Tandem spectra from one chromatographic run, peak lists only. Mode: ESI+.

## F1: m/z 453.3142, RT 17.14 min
<MZ>91.0550 95.0815 131.0851 139.0777 149.0957 181.1179 209.1697 221.1566 255.2129 256.2071 283.2067 289.2064 301.2150 302.2201 315.1895 319.2178</MZ>
<int>5 6 9 5 9 5 9 5 10 5 16 8 100 20 5 12</int>

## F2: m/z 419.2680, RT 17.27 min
<MZ>131.0946 145.0616 149.1024 157.0968 159.0757 173.0944 173.1285 174.0974 187.1400 189.1332 201.1525 243.1704 244.2196 253.1999 254.2245 271.2059 272.2136 287.2065 289.2304 362.0862</MZ>
<int>5 17 5 5 6 26 8 5 6 6 11 17 5 9 6 100 15 20 6 6</int>

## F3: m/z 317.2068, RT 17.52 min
<MZ>79.0529 91.0543 93.0716 95.0846 107.0476 107.0819 117.0683 119.0851 123.1181 129.0675 131.0847 145.0961 147.0794 147.1089 159.1157 171.1166 175.1443 183.1162 185.1281 187.1091 213.1602 243.2036 244.2026 253.1927 254.1949 271.2054 272.2100 299.1990</MZ>
<int>15 10 10 9 100 12 18 18 13 8 12 16 25 9 14 13 9 10 8 13 8 9 9 12 9 29 8 22</int>

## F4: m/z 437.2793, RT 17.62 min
<MZ>117.0683 119.0840 123.1172 129.0699 131.0856 135.0781 143.0893 147.0796 153.1321 157.1022 159.1182 159.1419 165.0918 169.1198 173.1286 175.1471 185.1330 225.1617 253.1963 269.1901 271.1998 281.1920 287.1936 289.2169 299.1999 300.2062 317.2080 437.2800</MZ>
<int>9 23 12 55 9 10 10 83 12 13 9 12 19 20 11 10 11 10 9 13 18 27 14 17 100 26 37 12</int>

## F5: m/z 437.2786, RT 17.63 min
<MZ>95.0869 117.0677 129.0703 131.0813 135.0778 135.1142 147.0814 148.0816 153.1261 157.1003 165.0965 201.1291 225.1196 225.1627 253.1967 263.1811 269.1887 271.2041 272.2011 281.1905 282.1870 287.2005 289.2179 299.2021 300.2073 301.2035 317.2137 318.2115</MZ>
<int>6 11 42 6 9 8 56 14 9 12 6 6 6 12 10 7 9 14 6 9 6 15 6 100 23 7 24 10</int>

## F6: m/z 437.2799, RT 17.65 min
<MZ>109.1000 117.0698 119.0843 129.0704 130.0731 131.0840 143.0877 147.0794 153.1261 157.1007 165.0900 169.1195 171.1297 173.0929 187.1143 201.1245 225.1511 253.1950 271.1997 281.1884 287.2006 289.2072 299.1995 300.2031 301.2042 317.2143 318.2144 437.2847</MZ>
<int>6 9 19 45 7 10 6 72 14 8 9 6 6 6 5 8 5 7 7 19 13 10 100 18 6 27 9 10</int>

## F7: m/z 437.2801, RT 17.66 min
<MZ>95.0850 117.0693 119.0855 129.0695 130.0731 135.0787 147.0798 148.0850 151.1083 153.1268 157.1003 165.0887 173.1333 185.1300 211.1482 225.1601 253.1973 261.1952 263.1766 269.1919 271.2021 281.1905 287.1986 299.1988 300.2015 317.2113 318.2143 437.2852</MZ>
<int>7 8 21 46 7 8 67 10 7 15 14 8 7 6 7 8 11 6 9 9 11 19 16 100 24 37 10 12</int>

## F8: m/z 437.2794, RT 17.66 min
<MZ>109.0993 117.0706 119.0846 129.0692 130.0732 131.0841 135.0819 147.0797 148.0826 153.1273 157.1004 165.0899 169.1212 171.1309 183.1191 225.1603 243.1328 253.1930 269.1912 271.2043 281.1898 282.1908 287.2001 289.2147 299.2002 300.2000 317.2097 318.2188</MZ>
<int>5 6 14 61 5 11 7 69 5 11 13 14 6 7 5 7 5 9 6 13 20 6 16 9 100 28 34 11</int>

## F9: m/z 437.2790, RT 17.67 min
<MZ>95.0870 117.0700 119.0849 129.0704 130.0756 131.0852 135.0805 147.0803 148.0847 153.1285 157.1018 165.0912 173.0934 199.1464 201.1295 225.1652 243.1360 253.1891 263.1761 269.1916 271.2064 281.1892 287.1989 289.2181 299.2000 300.2038 317.2108 318.2162</MZ>
<int>6 8 24 65 8 11 10 79 11 13 14 13 6 6 8 6 8 9 8 9 16 21 17 11 100 30 36 9</int>

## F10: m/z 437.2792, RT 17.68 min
<MZ>117.0704 119.0839 129.0699 130.0746 135.0785 143.0866 147.0800 148.0829 153.1280 157.1004 165.0914 169.1205 185.1370 201.1305 225.1636 243.1385 253.1960 269.1840 271.2038 281.1906 282.1935 287.1991 289.2137 299.2009 300.2028 317.2064 318.2117 437.2856</MZ>
<int>12 13 59 6 6 9 85 10 13 19 7 7 7 6 10 6 9 11 12 20 7 13 10 100 24 43 6 11</int>

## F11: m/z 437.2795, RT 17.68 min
<MZ>95.0845 117.0698 119.0851 129.0688 130.0693 135.0823 143.0841 147.0806 151.1094 153.1261 157.0987 165.0904 169.1223 171.1186 201.1259 225.1624 243.1754 253.1951 261.1852 269.1903 271.2082 281.1875 287.2021 289.2127 299.2012 300.2034 317.2092 318.2121</MZ>
<int>7 12 21 63 9 7 11 76 6 14 19 13 12 7 6 9 7 10 7 14 17 19 12 8 100 24 37 11</int>

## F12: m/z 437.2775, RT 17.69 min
<MZ>95.0865 117.0714 119.0883 129.0695 130.0733 131.0839 135.0783 135.1147 147.0810 148.0827 153.1252 157.1021 165.0892 185.1331 201.1273 243.1367 253.1933 261.1803 269.1867 271.2041 281.1907 282.1942 287.1953 289.2132 299.2007 300.2049 317.2105 318.2170</MZ>
<int>6 7 14 51 6 6 8 7 68 7 14 14 12 6 6 5 8 8 9 11 19 6 14 8 100 23 34 10</int>

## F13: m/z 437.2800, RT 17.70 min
<MZ>91.0538 95.0854 117.0701 119.0866 129.0686 131.0840 135.0801 147.0806 148.0844 151.1138 153.1275 157.1007 165.0902 169.1191 171.1322 197.1366 201.1274 253.1937 261.1830 269.1877 271.2069 281.1905 287.1977 289.2148 299.2013 300.2044 317.2136 318.2209</MZ>
<int>8 6 11 18 58 9 12 71 12 9 13 15 10 8 7 8 6 7 6 10 16 19 18 13 100 22 34 9</int>

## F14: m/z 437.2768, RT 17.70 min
<MZ>69.0715 95.0884 119.0849 129.0691 130.0727 131.0837 135.0791 147.0811 148.0815 153.1274 157.1028 165.0925 197.1333 201.1253 225.1654 253.1952 269.1946 271.2032 281.1865 282.1916 287.2048 289.2177 299.1990 300.2017 317.2113 318.2102 335.2110 401.2713</MZ>
<int>6 6 12 57 8 8 6 72 9 14 13 12 7 8 7 7 10 12 18 8 8 12 100 21 36 11 7 7</int>

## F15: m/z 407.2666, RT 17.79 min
<MZ>81.0690 97.0665 117.0933 129.0799 131.0853 132.0952 145.0990 149.0993 159.1118 163.1140 171.1113 199.1499 215.1678 245.1640 247.1685 255.1665 273.1765 301.2168 302.2242 302.2976</MZ>
<int>5 4 4 4 22 5 4 5 5 4 6 5 6 5 4 4 11 100 25 4</int>

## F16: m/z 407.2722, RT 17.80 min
<MZ>131.0832 133.0989 145.1034 159.1243 161.1286 241.1935 255.1687 270.1897 273.1881 297.2010 301.2150 302.2143 303.2151</MZ>
<int>25 4 6 8 4 4 7 7 23 6 100 22 7</int>

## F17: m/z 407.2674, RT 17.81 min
<MZ>69.0678 105.0661 111.0853 129.0812 131.0837 133.1084 137.0981 145.0998 159.1163 213.1154 218.1330 227.1739 255.1698 255.2057 273.1821 275.1892 283.2074 285.2143 301.2188 302.2244 317.2029</MZ>
<int>7 6 6 5 23 7 6 15 8 6 5 6 5 6 20 7 11 5 100 16 6</int>

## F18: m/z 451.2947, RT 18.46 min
<MZ>81.0689 99.0774 119.0858 129.0692 133.1037 145.0992 147.0803 148.0822 157.1000 165.0955 169.1194 185.1272 187.1217 201.1257 219.1318 225.1275 225.1654 251.1750 253.1893 263.1746 271.2047 281.1912 287.1978 289.2159 299.1985 300.2092 317.2131 318.2166</MZ>
<int>12 8 18 46 7 7 91 17 11 8 14 8 7 8 7 11 9 8 7 9 17 19 18 18 100 13 38 17</int>

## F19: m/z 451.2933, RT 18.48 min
<MZ>95.0817 117.0785 119.0852 129.0703 131.0845 135.0824 143.0886 147.0797 153.1266 157.1045 165.0917 169.1222 171.1335 173.0951 175.1125 243.1274 243.2317 253.1972 263.1830 271.2074 281.1927 287.2030 289.2108 299.1985 300.2044 301.2136 317.2112 318.2116</MZ>
<int>9 14 11 73 8 10 12 89 14 11 18 9 8 9 9 8 7 20 10 15 10 14 10 100 16 9 39 9</int>

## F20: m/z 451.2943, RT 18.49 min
<MZ>119.0881 120.0893 129.0693 131.0838 135.0777 147.0797 153.1307 157.1029 159.1190 165.0922 169.1244 171.1258 185.1349 190.1321 209.1217 225.1553 243.1463 269.1954 271.2074 281.1866 287.1976 289.2179 299.1992 300.2021 301.2029 317.2137 415.2891 415.3444</MZ>
<int>13 8 51 11 14 86 10 7 7 6 9 8 7 7 10 7 8 8 12 17 13 13 100 23 7 35 7 6</int>

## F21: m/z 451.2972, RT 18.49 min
<MZ>95.0863 117.0678 119.0848 129.0689 135.0800 147.0788 151.1100 153.1262 169.1122 171.1372 172.1507 183.1124 199.1423 225.1222 243.1538 269.1853 271.1990 281.1856 287.1984 289.2144 299.1982 300.1993 301.2074 305.2162 317.2104 318.2105 333.2158 451.2984</MZ>
<int>9 10 22 53 9 85 9 10 8 11 7 7 7 9 7 7 19 19 22 21 100 25 9 8 33 13 9 8</int>

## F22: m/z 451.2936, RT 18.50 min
<MZ>109.0996 117.0743 119.0873 121.0963 129.0690 143.0801 147.0799 148.0753 151.1098 153.1262 157.0992 165.0897 169.1033 175.1321 201.1235 225.1893 261.1877 269.1901 270.1834 271.2125 281.1918 287.2049 289.2164 299.2000 300.2029 317.2084 318.2182 335.2236</MZ>
<int>8 11 17 8 65 15 100 8 10 14 17 13 11 8 8 8 8 11 10 12 15 10 10 88 23 49 14 9</int>

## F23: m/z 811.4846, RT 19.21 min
<MZ>131.0829 145.0999 271.2041 289.2205 299.2002 300.2036 301.1823 317.2124 318.2192 319.1883 337.2151 387.2493 389.2336 390.2239 403.2276 407.2511 589.4201 618.5486 636.4442</MZ>
<int>8 5 6 5 100 19 19 14 8 18 4 20 8 4 5 14 13 4 5</int>

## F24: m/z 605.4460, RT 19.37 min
<MZ>133.1021 209.1522 289.2218 301.2154 303.2292 304.2351 305.2414 315.2296 435.3387 436.3243</MZ>
<int>20 4 4 5 100 20 5 4 7 6</int>

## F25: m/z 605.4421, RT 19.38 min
<MZ>93.0707 133.1014 301.2150 303.2305 304.2343 315.2251 435.3277 436.3322</MZ>
<int>6 16 3 100 15 4 7 4</int>

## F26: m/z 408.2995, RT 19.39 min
<MZ>81.0680 93.0697 95.0885 105.0689 109.0995 115.0765 121.1006 131.0839 133.1003 134.1027 135.1081 147.1160 153.1267 159.1117 161.1273 163.1539 173.1400 177.1277 181.1196 209.1546 215.1517 223.1700 224.1875 229.1723 247.1593 257.1898 303.2307 304.2319</MZ>
<int>6 7 12 4 8 6 4 5 90 8 4 16 7 7 11 5 4 7 4 14 5 6 4 4 5 10 100 25</int>

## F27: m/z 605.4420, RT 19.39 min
<MZ>93.0692 133.1013 289.2147 301.2168 303.2306 304.2337 315.2305 435.3265 436.3247 605.4505</MZ>
<int>6 20 5 3 100 20 3 11 3 17</int>

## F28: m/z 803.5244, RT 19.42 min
<MZ>299.2067 413.2650 414.2689 414.3657 415.2722 803.5334</MZ>
<int>5 100 25 3 10 6</int>

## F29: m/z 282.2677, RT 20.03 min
<MZ>67.0526 69.0691 70.0704 71.0848 72.0795 79.0538 81.0696 83.0497 83.0840 84.0882 85.0985 86.0588 93.0681 95.0855 97.0676 97.1012 100.0749 107.0860 109.1033 111.0773 111.1164 114.0885 121.1031 125.0911 125.1255 135.1147 136.1198 149.1339</MZ>
<int>12 91 8 17 14 15 27 8 100 8 10 19 29 30 12 63 41 19 13 13 23 28 19 10 8 14 7 16</int>

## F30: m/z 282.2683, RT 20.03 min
<MZ>67.0551 69.0704 71.0844 72.0783 79.0521 81.0679 83.0463 83.0849 84.0859 85.1001 86.0590 86.0933 93.0723 95.0860 97.0658 97.1006 100.0750 107.0883 109.0994 111.0793 111.1189 114.1034 121.1017 125.0943 128.1099 135.1166 149.1375 240.2908</MZ>
<int>19 82 29 13 11 32 13 100 11 9 27 10 13 38 16 62 44 12 18 12 15 13 16 15 24 19 8 11</int>

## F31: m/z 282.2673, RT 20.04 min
<MZ>67.0548 69.0688 71.0847 72.0816 79.0540 81.0694 83.0845 85.1018 86.0614 86.0953 93.0684 95.0850 97.0655 97.1006 98.1052 100.0767 107.0898 109.1009 111.0795 111.1185 114.0885 121.1008 123.1191 125.0971 128.1067 135.1143 149.1388 153.1272</MZ>
<int>19 89 34 13 17 27 100 14 19 10 16 32 21 41 11 22 16 15 20 22 32 29 10 10 11 15 16 12</int>

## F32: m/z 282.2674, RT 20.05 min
<MZ>67.0534 69.0692 70.0724 71.0858 72.0412 72.0812 79.0548 81.0688 83.0523 83.0849 85.0996 86.0593 93.0694 95.0860 96.0895 97.0630 97.1005 100.0762 107.0845 109.1044 111.0789 111.1172 114.0913 121.0990 125.0962 128.1060 135.1191 149.1287</MZ>
<int>16 82 8 40 8 9 14 41 8 100 16 21 21 40 8 28 54 24 25 10 23 21 26 31 12 12 20 16</int>

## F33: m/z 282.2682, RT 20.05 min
<MZ>67.0531 69.0694 71.0849 79.0533 81.0685 83.0489 83.0856 84.0863 85.1010 86.0603 93.0708 95.0859 97.0646 97.1004 98.1045 100.0744 107.0838 109.1011 111.0817 111.1167 114.0910 121.0993 125.0943 128.1090 135.1178 139.1140 149.1343 163.1512</MZ>
<int>18 100 38 17 30 11 74 10 20 18 21 26 24 59 10 26 15 15 12 17 35 30 9 18 13 14 15 8</int>

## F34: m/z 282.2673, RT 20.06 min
<MZ>67.0547 69.0698 71.0467 71.0853 72.0798 79.0535 81.0697 83.0489 83.0845 84.0878 85.1012 86.0602 93.0714 95.0866 97.0654 97.1006 98.1043 100.0776 107.0852 109.1008 111.0793 111.1180 114.0898 121.0987 128.1035 135.1171 142.1212 149.1319</MZ>
<int>19 77 10 24 8 12 34 10 100 12 8 25 17 24 20 58 9 26 26 15 19 27 25 23 13 12 9 8</int>

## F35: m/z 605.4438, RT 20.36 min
<MZ>91.0553 93.0712 131.0853 133.1020 153.1271 209.1522 230.1759 289.2279 303.2314 304.2362 305.2310 315.2312 392.7031 435.3141 547.2850 588.4601</MZ>
<int>4 7 4 14 3 4 5 7 100 12 6 4 4 9 4 3</int>

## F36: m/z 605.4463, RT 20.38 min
<MZ>93.0705 107.0820 133.0993 134.1156 147.1114 177.1287 209.1532 267.1940 289.2202 303.2295 304.2308 315.2327 435.3237 436.3224 579.4710 605.4537</MZ>
<int>8 4 24 4 5 4 4 4 3 100 25 4 15 3 3 10</int>

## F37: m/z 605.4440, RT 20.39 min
<MZ>93.0677 133.0972 133.1477 147.1198 161.1457 211.1747 289.2154 303.2323 304.2355 435.3171 436.3241 525.5184 586.4310 589.3509</MZ>
<int>10 16 5 5 4 4 4 100 37 14 6 4 4 4</int>

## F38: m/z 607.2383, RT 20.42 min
<MZ>133.1015 223.1248 303.2321 304.2423 435.3193 436.3190 547.2570 588.4513 605.4603</MZ>
<int>20 18 100 20 19 19 18 17 28</int>

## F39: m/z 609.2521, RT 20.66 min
<MZ>297.1785 486.1915 591.2547 592.2507</MZ>
<int>47 45 100 65</int>

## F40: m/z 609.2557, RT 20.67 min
<MZ>165.0833 559.2360 591.2475 592.2354 609.2646</MZ>
<int>5 6 14 7 100</int>

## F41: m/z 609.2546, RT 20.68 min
<MZ>560.2417 575.4211 591.2623 592.2494</MZ>
<int>50 49 100 90</int>

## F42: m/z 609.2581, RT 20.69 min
<MZ>591.2718 609.2652</MZ>
<int>12 100</int>

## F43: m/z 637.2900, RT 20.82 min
<MZ>372.2453 525.1778 525.3754 581.2336 582.2379 583.2388 637.2995</MZ>
<int>5 7 5 100 21 7 99</int>

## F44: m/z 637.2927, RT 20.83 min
<MZ>295.3006 393.0786 525.1588 581.2381 581.3785 582.2501 583.2339 637.2986</MZ>
<int>5 12 8 79 10 26 9 100</int>

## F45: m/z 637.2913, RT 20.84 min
<MZ>337.0338 351.2438 525.1761 526.1769 581.2437 582.2438 583.2291 583.3361 637.3004</MZ>
<int>5 4 5 5 79 19 5 4 100</int>

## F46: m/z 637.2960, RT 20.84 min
<MZ>393.0747 490.9691 525.1796 576.2643 581.2390 582.2485 582.4235 637.2995</MZ>
<int>6 4 14 4 67 23 4 100</int>

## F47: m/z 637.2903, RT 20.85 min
<MZ>151.1227 393.0825 451.1808 525.1715 525.3737 581.2360 582.2506 583.2604 603.4230 610.1713</MZ>
<int>5 11 5 9 4 100 20 5 5 5</int>

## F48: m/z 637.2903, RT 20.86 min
<MZ>393.0814 525.1728 581.2393 581.3925 581.5205 582.2392 583.2523 584.2664 637.2950</MZ>
<int>8 11 98 12 5 27 4 6 100</int>

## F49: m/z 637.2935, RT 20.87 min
<MZ>319.2125 525.1435 581.2358 582.2415 583.2623</MZ>
<int>5 10 100 35 14</int>

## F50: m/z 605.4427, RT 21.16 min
<MZ>117.0711 133.1020 135.1109 172.1179 209.1591 289.2154 303.2300 304.2329 305.2428 435.3211 510.1876 605.4509</MZ>
<int>5 29 5 5 8 5 100 27 5 6 4 16</int>

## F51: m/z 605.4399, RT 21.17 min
<MZ>93.0693 133.1001 289.2077 303.2300 304.2322 435.3185</MZ>
<int>9 22 6 100 31 10</int>

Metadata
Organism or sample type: Eremophila appressa
Mass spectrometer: micrOTOF-Q II
Setting: eremean
Material: leaf extract
Phylogenetic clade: h12
Title: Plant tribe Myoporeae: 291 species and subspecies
